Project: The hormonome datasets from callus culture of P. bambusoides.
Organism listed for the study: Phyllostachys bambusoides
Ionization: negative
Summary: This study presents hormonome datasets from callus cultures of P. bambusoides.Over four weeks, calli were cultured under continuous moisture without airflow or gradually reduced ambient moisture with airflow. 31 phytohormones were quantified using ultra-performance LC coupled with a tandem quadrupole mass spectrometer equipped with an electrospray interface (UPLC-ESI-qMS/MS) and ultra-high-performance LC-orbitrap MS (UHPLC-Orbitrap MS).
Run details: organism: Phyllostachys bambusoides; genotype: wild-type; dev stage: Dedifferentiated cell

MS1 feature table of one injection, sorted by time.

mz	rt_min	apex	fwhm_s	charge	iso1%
269.006	13.93	1.3e3	2	-	-
269.069	13.95	1.7e3	5	-	-
263.035	13.96	1.6e3	5	-	-
269.249	13.96	1.2e3	12	-	-
263.041	13.96	1.8e3	4	-	-
269.115	13.98	2.0e3	8	-	-
263.165	13.98	1.1e3	2	-	-
269.123	13.99	4.1e3	6	-	-
269.059	14.00	2.3e3	6	-	-
269.006	14.07	1.3e3	6	-	-
263.150	14.07	1.2e4	12	-	-
263.129	14.09	1.2e4	9	-	-
263.140	14.09	2.2e3	7	-	-
268.999	14.10	1.1e4	6	-	-
263.069	14.14	1.8e3	5	-	-
269.067	14.16	2.1e3	17	-	-
262.935	14.16	1.3e3	3	-	-
269.006	14.21	1.6e3	5	-	-
269.176	14.27	2.7e5	6	-	-
263.177	14.28	4.9e3	6	-	-
263.041	14.28	1.8e3	3	-	-
263.104	14.32	1.5e4	7	-	-
269.067	14.32	1.7e3	4	-	-
262.976	14.35	1.0e3	4	-	-
269.017	14.37	1.9e3	4	-	-
269.082	14.38	2.0e3	9	-	-
263.056	14.39	1.8e3	4	-	-
263.035	14.40	1.3e3	3	-	-
269.249	14.40	1.5e3	4	-	-
269.130	14.43	1.5e3	3	-	-
263.006	14.43	3.0e4	5	-	-
269.006	14.44	1.3e3	7	-	-
263.140	14.46	2.4e3	6	-	-
268.999	14.48	1.9e3	9	-	-
263.056	14.49	1.8e3	3	-	-
269.088	14.49	1.2e4	103	-	-
269.067	14.49	2.0e3	5	-	-
214.051	14.53	6.0e2	2	-	-
214.072	14.54	9.4e2	3	-	-
214.182	14.55	9.1e2	4	-	-
214.063	14.56	1.8e3	7	-	-
209.013	14.56	1.5e3	5	-	-
209.057	14.56	1.4e3	6	-	-
209.020	14.56	9.9e2	2	-	-
214.117	14.62	9.7e4	5	-	-
208.985	14.64	1.8e3	10	-	-
209.101	14.64	1.3e3	9	-	-
209.077	14.66	3.4e3	5	-	-
214.072	14.66	1.1e3	3	-	-
214.063	14.67	1.5e3	4	-	-
214.145	14.70	1.2e6	6	-	-
209.067	14.74	1.2e4	149	-	-
214.063	14.76	1.5e3	9	-	-
214.081	14.79	9.6e2	3	-	-
214.150	14.85	3.8e3	5	-	-
214.072	14.86	1.1e3	5	-	-
209.102	14.91	5.5e4	6	-	-
209.057	14.93	1.1e3	3	-	-
214.109	14.94	3.2e4	7	-	-
209.155	14.94	1.1e3	4	-	-
209.061	14.97	1.7e3	2	-	-
214.037	14.98	9.0e2	3	-	-
209.013	15.00	1.4e3	5	-	-
214.063	15.02	1.9e3	9	-	-
214.073	15.05	1.4e3	10	-	-
209.014	15.06	1.7e3	5	-	-
214.073	15.10	1.3e3	2	-	-
209.082	15.11	3.3e4	9	-	-
208.985	15.13	1.5e3	3	-	-
209.155	15.16	1.3e3	3	-	-
214.117	15.16	3.9e4	5	-	-
214.160	15.16	8.5e3	2	-	-
214.149	15.19	1.5e6	6	-	-
209.119	15.23	6.9e4	6	-	-
214.081	15.24	1.1e3	2	-	-
214.003	15.25	1.6e3	4	-	-
214.146	15.34	1.0e4	5	-	-
214.063	15.36	1.6e3	23	-	-
214.150	15.43	5.1e4	6	-	-
209.155	15.49	1.5e3	9	-	-
209.057	15.49	1.5e3	12	-	-
209.101	15.49	8.3e2	7	-	-
214.003	15.51	2.1e3	14	-	-
214.072	15.52	1.1e3	4	-	-
213.952	15.52	7.7e2	2	-	-
214.003	15.55	1.9e3	17	-	-
209.014	15.60	1.4e3	4	-	-
214.081	15.64	8.9e2	4	-	-
214.072	15.68	1.1e3	4	-	-
214.154	15.69	1.3e3	5	-	-
209.102	15.69	9.0e2	2	-	-
209.155	15.71	1.4e3	5	-	-
209.021	15.77	1.0e3	3	-	-
209.057	15.80	1.4e3	14	-	-
208.985	15.82	1.7e3	16	-	-
214.072	15.91	1.0e3	6	-	-
214.154	15.92	1.1e3	4	-	-
209.102	15.92	1.3e5	6	-	-
209.155	15.95	1.1e3	2	-	-
214.003	15.98	1.8e3	18	-	-
214.182	15.98	1.2e3	5	-	-
214.150	15.99	9.5e2	5	-	-
209.014	16.02	1.3e3	3	-	-
209.057	16.06	1.5e3	3	-	-
214.063	16.11	1.9e3	3	-	-
209.072	16.11	6.9e3	7	-	-
209.155	16.11	1.1e3	5	-	-
214.080	16.12	7.9e2	4	-	-
214.036	16.13	9.1e2	2	-	-
209.082	16.14	4.3e5	6	-	-
209.101	16.14	2.4e5	6	-	-
214.150	16.16	9.8e2	3	-	-
209.014	16.18	1.1e3	4	-	-
214.036	16.20	7.3e2	2	-	-
214.072	16.21	1.2e3	14	-	-
209.155	16.23	1.1e3	9	-	-
214.153	16.29	1.7e3	16	-	-
214.036	16.29	7.7e2	2	-	-
214.003	16.33	2.0e3	18	-	-
209.014	16.38	1.2e3	6	-	-
209.155	16.39	1.4e3	4	-	-
214.063	16.40	1.5e3	15	-	-
208.985	16.40	1.7e3	5	-	-
213.952	16.43	1.0e3	2	-	-
208.936	16.46	8.7e2	3	-	-
214.145	16.47	1.2e5	6	-	-
208.940	16.48	4.5e3	108	-	-
209.014	16.48	1.4e3	5	-	-
214.072	16.50	1.1e3	7	-	-
214.063	16.51	1.3e3	7	-	-
209.155	16.51	1.4e3	5	-	-
214.088	16.52	1.3e3	5	-	-
208.985	16.58	1.7e3	11	-	-
214.072	16.59	9.4e2	2	-	-
209.102	16.62	1.1e3	5	-	-
214.081	16.62	1.0e3	6	-	-
209.057	16.64	2.3e3	22	-	-
214.063	16.66	1.6e3	12	-	-
209.014	16.68	1.1e3	5	-	-
209.155	16.69	7.6e2	3	-	-
209.046	16.73	5.7e3	149	-	-
214.153	16.73	3.2e3	12	-	-
214.081	16.74	9.4e2	3	-	-
208.936	16.79	1.1e3	4	-	-
209.005	16.80	6.4e3	149	-	-
209.102	16.80	2.2e3	9	-	-
214.072	16.80	1.0e3	3	-	-
209.013	16.81	1.4e3	5	-	-
209.021	16.84	1.0e3	3	-	-
214.109	16.84	1.7e3	29	-	-
214.003	16.86	2.1e3	5	-	-
208.985	16.87	1.7e3	16	-	-
209.014	16.87	1.3e3	4	-	-
209.155	16.88	2.2e3	8	-	-
214.063	16.90	1.4e3	3	-	-
214.036	16.91	8.1e2	4	-	-
214.080	16.92	1.1e3	3	-	-
214.072	16.92	1.1e3	4	-	-
214.063	16.99	1.1e3	3	-	-
331.249	17.02	1.5e4	4	-	-
331.192	17.02	2.4e3	5	-	-
333.183	17.04	2.8e3	8	-	-
331.119	17.05	1.8e4	7	-	-
331.071	17.08	2.8e3	5	-	-
331.104	17.08	5.3e3	17	-	-
333.100	17.11	1.1e3	2	-	-
331.187	17.12	2.7e3	4	-	-
333.120	17.13	4.0e3	16	-	-
333.023	17.15	1.6e3	3	-	-
333.208	17.17	3.0e3	6	-	-
333.229	17.18	1.6e3	5	-	-
331.131	17.21	1.7e3	15	-	-
333.147	17.22	3.4e3	17	-	-
333.219	17.25	1.4e3	4	-	-
331.119	17.26	3.2e4	6	-	-
333.183	17.27	1.7e3	3	-	-
331.249	17.28	5.3e4	5	-	-
330.984	17.28	1.8e3	6	-	-
333.229	17.32	3.5e3	11	-	-
331.204	17.34	1.9e3	2	-	-
331.219	17.36	9.8e3	4	-	-
333.183	17.37	1.5e3	4	-	-
331.156	17.41	7.7e3	11	-	-
333.208	17.46	1.7e3	4	-	-
333.031	17.47	8.5e3	6	-	-
333.156	17.47	6.3e3	30	-	-
331.105	17.47	5.0e3	12	-	-
331.000	17.48	1.6e4	89	-	-
331.240	17.51	4.4e6	8	-	-
333.245	17.52	3.3e4	8	-	-
333.192	17.57	1.4e5	6	-	-
333.229	17.59	2.7e3	6	-	-
331.120	17.60	3.0e3	5	-	-
330.984	17.60	2.2e3	2	-	-
331.104	17.62	6.5e3	4	-	-
331.131	17.62	1.5e3	2	-	-
333.111	17.62	2.8e3	4	-	-
333.245	17.68	1.9e4	6	-	-
331.240	17.70	2.6e6	6	-	-
331.131	17.77	1.8e3	4	-	-
333.229	17.77	2.6e3	7	-	-
333.147	17.80	2.6e3	14	-	-
333.111	17.82	1.6e3	3	-	-
331.256	17.84	5.1e3	4	-	-
331.260	17.85	7.5e3	5	-	-
333.182	17.85	2.3e3	15	-	-
331.132	17.86	1.7e3	6	-	-
331.214	17.88	5.2e4	9	-	-
331.177	17.91	9.3e4	8	-	-
331.070	17.94	3.8e3	5	-	-
331.168	17.95	3.4e3	4	-	-
333.111	17.96	2.0e3	4	-	-
333.078	17.97	2.4e3	2	-	-
331.095	18.00	1.5e3	5	-	-
333.168	18.02	3.0e6	6	-	-
331.192	18.04	3.3e3	5	-	-
330.983	18.07	1.5e3	5	-	-
333.023	18.12	2.0e3	4	-	-
331.140	18.16	1.0e4	22	-	-
333.284	18.18	2.7e3	7	-	-
331.250	18.20	6.6e4	5	-	-
333.219	18.21	1.2e3	2	-	-
333.192	18.25	2.6e4	10	-	-
331.177	18.26	6.0e4	9	-	-
333.075	18.29	3.1e3	8	-	-
333.147	18.29	2.0e3	7	-	-
333.182	18.29	1.4e3	3	-	-
331.155	18.32	1.7e4	13	-	-
331.204	18.37	4.0e3	8	-	-
331.192	18.38	1.4e3	3	-	-
333.120	18.40	3.4e3	20	-	-
333.229	18.41	5.8e3	16	-	-
331.192	18.47	1.9e3	4	-	-
331.167	18.48	2.5e3	6	-	-
322.203	18.53	3.2e4	3	-	-
328.149	18.54	1.8e3	2	-	-
328.196	18.57	1.3e3	2	-	-
322.138	18.61	1.4e3	3	-	-
328.248	18.67	1.8e3	4	-	-
328.177	18.68	7.7e3	8	-	-
322.138	18.70	1.1e3	2	-	-
328.238	18.74	3.2e3	5	-	-
328.201	18.75	5.3e3	6	-	-
328.242	18.76	4.9e3	5	-	-
328.205	18.76	3.8e3	4	-	-
328.248	18.76	2.4e3	3	-	-
322.094	18.83	1.2e3	3	-	-
328.222	18.87	8.0e5	14	-	-
322.094	19.02	1.4e3	3	-	-
322.203	19.03	9.8e3	7	-	-
328.149	19.08	4.0e3	11	-	-
328.249	19.10	2.2e3	11	-	-
322.130	19.13	1.6e4	7	-	-
328.120	19.17	2.4e3	6	-	-
322.094	19.17	3.0e3	11	-	-
322.151	19.21	2.5e3	8	-	-
328.222	19.29	4.9e5	13	-	-
328.139	19.33	5.7e3	8	-	-
322.094	19.33	1.6e3	5	-	-
322.175	19.35	1.1e4	18	-	-
322.211	19.40	1.9e3	10	-	-
328.177	19.42	2.6e3	17	-	-
322.139	19.42	1.3e3	2	-	-
322.130	19.50	3.8e4	7	-	-
328.185	19.54	1.2e4	8	-	-
322.166	19.56	8.0e3	8	-	-
328.223	19.56	6.1e6	6	-	-
322.203	19.59	4.6e4	9	-	-
328.177	19.66	2.1e3	16	-	-
328.140	19.75	1.6e3	3	-	-
328.249	19.78	3.1e3	9	-	-
328.120	19.90	2.0e3	5	-	-
322.094	19.91	1.9e3	3	-	-
322.130	19.92	4.6e3	5	-	-
328.177	19.97	1.7e3	6	-	-
322.211	19.98	4.5e3	8	-	-
322.136	20.07	2.5e4	7	-	-
328.149	20.10	3.2e3	6	-	-
328.149	20.15	1.2e3	2	-	-
322.188	20.23	3.2e3	6	-	-
328.177	20.23	1.6e3	10	-	-
322.212	20.25	2.0e3	5	-	-
328.177	20.32	1.7e3	5	-	-
322.212	20.42	1.1e3	2	-	-
